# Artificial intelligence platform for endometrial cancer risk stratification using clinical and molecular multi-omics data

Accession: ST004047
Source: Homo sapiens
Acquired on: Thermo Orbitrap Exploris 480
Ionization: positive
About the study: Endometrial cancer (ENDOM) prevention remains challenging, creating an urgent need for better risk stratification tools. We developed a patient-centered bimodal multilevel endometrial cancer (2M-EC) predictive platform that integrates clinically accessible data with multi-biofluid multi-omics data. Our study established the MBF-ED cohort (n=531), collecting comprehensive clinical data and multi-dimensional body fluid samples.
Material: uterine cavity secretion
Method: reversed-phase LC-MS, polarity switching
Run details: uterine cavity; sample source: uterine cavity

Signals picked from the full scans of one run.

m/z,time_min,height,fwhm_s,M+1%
478.348,7.82,2.4e6,3,44
76.039,7.82,2.0e6,106,-
507.339,7.82,2.0e6,3,49
93.037,7.82,1.9e6,38,-
741.000,7.82,1.2e6,3,-
938.661,7.82,8.4e5,3,-
250.257,7.82,8.2e5,13,-
763.014,7.82,6.6e5,3,-
277.922,7.82,6.5e5,31,-
398.326,7.83,8.8e6,5,27
500.011,7.83,4.8e6,4,46
397.201,7.83,1.8e6,4,40
157.170,7.83,1.3e6,33,-
472.342,7.83,1.2e6,6,-
532.384,7.83,1.1e6,4,-
83.280,7.83,1.1e6,3,-
103.125,7.83,8.9e5,44,-
83.335,7.83,8.6e5,3,-
1030.688,7.83,6.6e5,3,-
469.835,7.83,5.4e5,3,-
489.339,7.84,6.2e6,4,22
467.357,7.84,5.0e6,4,26
485.336,7.84,4.1e6,4,78
502.348,7.84,3.6e6,4,69
729.976,7.84,2.8e6,4,125
456.335,7.84,2.4e6,3,40
542.324,7.84,2.0e6,6,-
492.663,7.84,1.9e6,5,67
718.986,7.84,1.8e6,3,59
80.834,7.84,1.8e6,3,-
80.890,7.84,1.3e6,3,-
386.326,7.84,1.3e6,3,-
986.661,7.84,1.2e6,4,-
543.327,7.84,1.2e6,3,-
101.120,7.84,1.1e6,15,-
473.345,7.84,6.3e5,5,-
422.326,7.84,5.8e5,3,-
332.316,7.86,4.5e6,4,19
894.636,7.86,1.3e6,3,-
466.353,7.86,1.3e6,4,-
447.821,7.86,7.7e5,3,-
493.835,7.86,7.3e5,5,-
652.411,7.86,6.7e5,5,-
707.963,7.87,6.1e6,3,69
470.660,7.87,4.3e6,3,66
696.974,7.87,3.3e6,4,70
78.388,7.87,2.7e6,3,-
78.444,7.87,2.1e6,4,-
942.636,7.87,1.4e6,5,67
478.323,7.87,1.0e6,3,-
78.499,7.87,8.6e5,3,-
205.086,7.88,8.8e6,3,17
279.159,7.88,7.3e6,4,-
423.331,7.88,6.3e6,4,32
326.097,7.88,5.5e6,3,16
249.254,7.88,5.2e6,59,-
480.335,7.88,3.7e6,4,43
167.034,7.88,2.5e6,4,-
209.081,7.88,2.0e6,4,-
434.321,7.88,2.0e6,3,-
850.609,7.88,2.0e6,3,64
455.985,7.88,1.7e6,5,-
369.206,7.88,1.5e6,3,-
268.264,7.88,1.2e6,3,-
425.808,7.88,8.9e5,3,-
283.175,7.88,7.1e5,7,-
100.076,7.88,5.9e5,17,-
355.282,7.88,5.1e5,5,-
320.256,7.89,1.0e7,4,20
445.313,7.89,9.1e6,3,26
685.951,7.89,8.1e6,4,77
296.258,7.89,8.0e6,4,20
318.240,7.89,7.1e6,4,22
133.142,7.89,7.0e6,70,-
461.660,7.89,5.6e6,3,53
674.960,7.89,5.6e6,4,73
75.942,7.89,4.7e6,4,-
90.091,7.89,4.5e6,21,-
235.238,7.89,4.1e6,74,-
75.998,7.89,3.3e6,4,-
263.237,7.89,3.2e6,5,-
898.610,7.89,2.8e6,4,46
279.232,7.89,2.5e6,4,29
458.322,7.89,2.4e6,5,53
399.250,7.89,2.3e6,3,-
245.227,7.89,2.1e6,3,-
260.238,7.89,2.0e6,5,-
354.311,7.89,1.8e6,4,-
76.053,7.89,1.4e6,3,-
302.269,7.89,1.4e6,7,-
471.821,7.89,1.3e6,3,-
688.429,7.89,1.0e6,3,77
371.327,7.89,7.4e5,3,-
427.259,7.89,6.6e5,3,-
647.444,7.89,5.7e5,3,84
156.138,7.89,5.7e5,27,-
192.944,7.89,5.6e5,9,-
105.110,7.89,5.1e5,9,-
119.126,7.90,6.5e6,29,-
806.583,7.90,3.3e6,4,55
